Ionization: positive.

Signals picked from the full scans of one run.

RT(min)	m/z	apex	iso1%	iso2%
15.20	624.278	6.5e1	-	-
15.20	753.489	4.9e1	-	-
15.20	748.483	3.2e1	-	-
15.20	661.417	3.0e1	-	-
15.20	713.434	2.9e1	-	-
15.20	616.399	4.7e1	-	-
15.20	715.185	4.0e1	-	-
15.20	742.533	3.3e1	-	-
15.20	146.980	2.5e1	-	-
15.20	452.350	2.4e1	-	-
15.21	100.010	8.8e1	-	-
15.21	668.286	4.8e1	-	-
15.21	859.420	2.6e1	-	-
15.22	615.390	4.7e1	-	-
15.22	618.420	3.5e1	-	-
15.22	643.251	3.3e1	-	-
15.22	647.390	3.0e1	-	-
15.22	927.233	2.7e1	-	-
15.23	265.246	3.4e1	-	-
15.23	853.447	3.3e1	-	-
15.23	761.446	3.3e1	-	-
15.23	284.907	3.0e1	-	-
15.23	637.254	2.8e1	-	-
15.24	226.177	8.9e1	-	-
15.24	404.220	8.1e1	-	-
15.24	487.216	7.5e1	-	-
15.24	599.406	6.3e1	-	-
15.24	583.417	6.2e1	-	-
15.24	228.192	5.8e1	-	-
15.24	624.269	5.6e1	-	-
15.24	451.345	5.2e1	-	-
15.24	585.444	4.4e1	-	-
15.24	601.425	3.4e1	-	-
15.25	182.959	7.2e1	-	-
15.25	672.421	6.7e1	-	-
15.25	228.188	6.5e1	-	-
15.25	606.280	3.6e1	-	-
15.25	209.151	2.9e1	-	-
15.25	752.486	8.3e1	-	-
15.25	758.550	6.8e1	-	-
15.25	739.421	6.8e1	-	-
15.25	505.184	5.2e1	-	-
15.25	670.289	4.6e1	-	-
15.25	666.379	4.3e1	-	-
15.25	581.399	4.2e1	-	-
15.25	139.984	3.6e1	-	-
15.25	953.361	3.2e1	-	-
15.25	642.270	3.1e1	-	-
15.25	961.558	2.8e1	-	-
15.26	357.289	7.7e1	-	-
15.26	505.178	6.2e1	-	-
15.26	784.568	5.8e1	-	-
15.26	736.483	4.6e1	-	-
15.26	641.257	4.4e1	-	-
15.26	432.253	3.6e1	-	-
15.26	799.468	3.6e1	-	-
15.26	763.445	3.3e1	-	-
15.26	846.463	3.2e1	-	-
15.27	706.422	8.5e1	-	-
15.27	801.464	7.4e1	-	-
15.27	617.410	6.4e1	-	-
15.27	339.281	6.3e1	-	-
15.27	405.221	5.6e1	38	-
15.27	600.411	5.4e1	-	-
15.27	857.418	3.1e1	-	-
15.27	423.300	3.0e1	-	-
15.27	631.385	2.4e1	-	-
15.27	429.358	2.3e1	-	-
15.28	796.558	1.0e2	-	-
15.28	791.493	7.4e1	-	-
15.28	591.247	6.0e1	-	-
15.28	391.275	4.5e1	-	-
15.28	517.383	3.4e1	-	-
15.28	733.529	2.8e1	-	-
15.28	605.103	2.7e1	-	-
15.29	694.425	6.6e1	50	-
15.29	572.464	6.6e1	32	-
15.29	712.430	6.6e1	-	-
15.29	633.414	5.5e1	54	-
15.29	405.215	4.7e1	45	-
15.29	625.254	4.5e1	-	-
15.29	277.264	4.3e1	-	-
15.29	829.526	4.3e1	-	-
15.29	309.235	4.0e1	-	-
15.29	715.358	3.7e1	-	-
15.29	533.347	3.6e1	-	-
15.29	655.257	2.8e1	-	-
15.29	953.383	2.8e1	-	-
15.30	404.216	8.4e1	46	-
15.30	757.538	6.7e1	-	-
15.30	503.371	5.7e1	-	-
15.30	797.572	5.2e1	-	-
15.30	463.329	3.9e1	-	-
15.30	754.514	3.2e1	-	-
15.30	494.319	2.9e1	-	-
15.30	640.251	2.4e1	-	-
15.31	734.462	5.6e1	-	-
15.31	504.363	3.2e1	-	-
15.31	284.905	2.3e1	-	-
15.31	503.362	5.7e1	-	-
